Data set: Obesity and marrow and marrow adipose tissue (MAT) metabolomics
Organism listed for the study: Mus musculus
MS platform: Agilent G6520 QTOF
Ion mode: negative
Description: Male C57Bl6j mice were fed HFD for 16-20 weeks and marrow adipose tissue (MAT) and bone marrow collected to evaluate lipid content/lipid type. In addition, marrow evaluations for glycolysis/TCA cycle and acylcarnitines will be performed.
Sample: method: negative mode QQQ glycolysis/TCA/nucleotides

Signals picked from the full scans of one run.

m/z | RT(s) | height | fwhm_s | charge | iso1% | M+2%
195.037 | 82 | 9.1e2 | 14 | - | - | -
293.894 | 82 | 8.3e2 | 48 | - | - | -
195.907 | 84 | 8.4e2 | 41 | - | - | -
350.863 | 85 | 8.8e2 | 37 | - | - | -
347.088 | 87 | 7.9e2 | 9 | - | - | -
280.986 | 88 | 1.1e3 | 35 | - | - | -
421.230 | 88 | 1.0e3 | 18 | - | - | -
607.309 | 90 | 9.3e2 | 5 | - | - | -
393.278 | 90 | 8.8e2 | 5 | - | - | -
153.870 | 91 | 1.1e3 | 43 | - | - | -
789.363 | 91 | 9.5e2 | 8 | - | - | -
325.181 | 91 | 7.6e2 | 10 | - | - | -
756.368 | 91 | 7.5e2 | 5 | - | - | -
567.264 | 92 | 1.6e3 | 6 | - | - | -
687.312 | 92 | 1.5e3 | 5 | - | - | -
699.334 | 92 | 1.4e3 | 6 | 1 | 51 | -
581.276 | 92 | 1.4e3 | 4 | - | - | -
669.314 | 92 | 1.3e3 | 6 | - | - | -
565.283 | 92 | 1.3e3 | 11 | - | - | -
749.349 | 92 | 1.2e3 | 6 | - | - | -
471.189 | 92 | 1.2e3 | 4 | - | - | -
509.230 | 92 | 1.2e3 | 6 | - | - | -
653.309 | 92 | 1.1e3 | 6 | - | - | -
759.365 | 92 | 1.1e3 | 9 | - | - | -
773.365 | 92 | 1.1e3 | 10 | - | - | -
743.349 | 92 | 9.1e2 | 8 | - | - | -
753.370 | 92 | 8.6e2 | 5 | - | - | -
667.315 | 92 | 8.5e2 | 6 | - | - | -
525.239 | 93 | 1.6e3 | 4 | - | - | -
555.249 | 93 | 1.6e3 | 6 | - | - | -
631.287 | 93 | 1.5e3 | 7 | - | - | -
439.180 | 93 | 1.5e3 | 6 | - | - | -
685.322 | 93 | 1.4e3 | 9 | - | - | -
639.316 | 93 | 1.3e3 | 7 | - | - | -
703.328 | 93 | 1.2e3 | 7 | - | - | -
765.349 | 93 | 1.2e3 | 9 | - | - | -
453.198 | 93 | 1.1e3 | 6 | - | - | -
705.326 | 93 | 1.1e3 | 4 | - | - | -
787.369 | 93 | 9.3e2 | 14 | - | - | -
551.264 | 93 | 8.5e2 | 6 | - | - | -
554.258 | 93 | 7.9e2 | 6 | - | - | -
425.167 | 94 | 1.5e3 | 7 | - | - | -
455.179 | 94 | 1.5e3 | 5 | - | - | -
180.990 | 94 | 1.3e3 | 8 | - | - | -
135.896 | 95 | 1.2e3 | 24 | - | - | -
679.341 | 95 | 1.1e3 | 8 | - | - | -
737.371 | 95 | 8.4e2 | 8 | - | - | -
433.188 | 96 | 1.2e3 | 6 | - | - | -
356.999 | 96 | 1.1e3 | 12 | - | - | -
521.252 | 96 | 1.1e3 | 8 | - | - | -
262.072 | 96 | 8.4e2 | 13 | - | - | -
337.903 | 96 | 8.1e2 | 6 | - | - | -
770.373 | 96 | 7.4e2 | 11 | - | - | -
458.220 | 97 | 1.7e3 | 19 | - | - | -
330.086 | 97 | 1.5e3 | 8 | - | - | -
177.041 | 97 | 1.3e3 | 14 | - | - | -
193.056 | 97 | 1.3e3 | 58 | - | - | -
402.999 | 97 | 1.3e3 | 11 | - | - | -
275.108 | 97 | 1.1e3 | 15 | - | - | -
633.317 | 97 | 1.0e3 | 5 | - | - | -
450.108 | 97 | 8.8e2 | 7 | - | - | -
646.332 | 97 | 8.2e2 | 6 | - | - | -
346.881 | 97 | 7.9e2 | 13 | - | - | -
330.983 | 98 | 1.5e3 | 6 | - | - | -
367.072 | 98 | 1.4e3 | 5 | - | - | -
532.307 | 98 | 1.4e3 | 9 | - | - | -
391.125 | 98 | 1.3e3 | 5 | - | - | -
257.928 | 98 | 1.3e3 | 18 | - | - | -
484.234 | 98 | 1.2e3 | 7 | - | - | -
263.058 | 98 | 1.2e3 | 35 | - | - | -
212.933 | 98 | 1.1e3 | 10 | - | - | -
707.348 | 98 | 8.5e2 | 5 | - | - | -
430.160 | 98 | 8.0e2 | 6 | - | - | -
374.147 | 99 | 1.3e3 | 10 | - | - | -
359.117 | 99 | 1.1e3 | 5 | - | - | -
319.093 | 99 | 1.1e3 | 11 | - | - | -
649.320 | 99 | 9.2e2 | 7 | - | - | -
362.138 | 99 | 8.3e2 | 7 | - | - | -
195.036 | 100 | 1.3e3 | 5 | - | - | -
546.301 | 100 | 1.2e3 | 4 | - | - | -
332.921 | 100 | 9.9e2 | 7 | - | - | -
506.280 | 100 | 9.7e2 | 11 | - | - | -
257.821 | 100 | 8.5e2 | 7 | - | - | -
372.141 | 101 | 1.7e3 | 8 | - | - | -
358.161 | 101 | 1.1e3 | 17 | - | - | -
690.358 | 101 | 8.4e2 | 6 | - | - | -
706.371 | 101 | 8.2e2 | 7 | - | - | -
136.935 | 102 | 9.4e2 | 6 | - | - | -
313.911 | 102 | 8.6e2 | 22 | - | - | -
781.385 | 103 | 1.6e3 | 12 | - | - | -
815.393 | 103 | 1.5e3 | 19 | - | - | -
783.375 | 103 | 1.4e3 | 7 | - | - | -
859.410 | 103 | 1.3e3 | 24 | - | - | -
676.332 | 103 | 1.3e3 | 5 | - | - | -
825.403 | 103 | 1.3e3 | 15 | - | - | -
875.423 | 103 | 1.2e3 | 9 | - | - | -
712.354 | 103 | 1.2e3 | 7 | - | - | -
887.431 | 103 | 1.2e3 | 18 | - | - | -
899.435 | 103 | 1.1e3 | 14 | - | - | -
873.428 | 103 | 1.1e3 | 14 | - | - | -
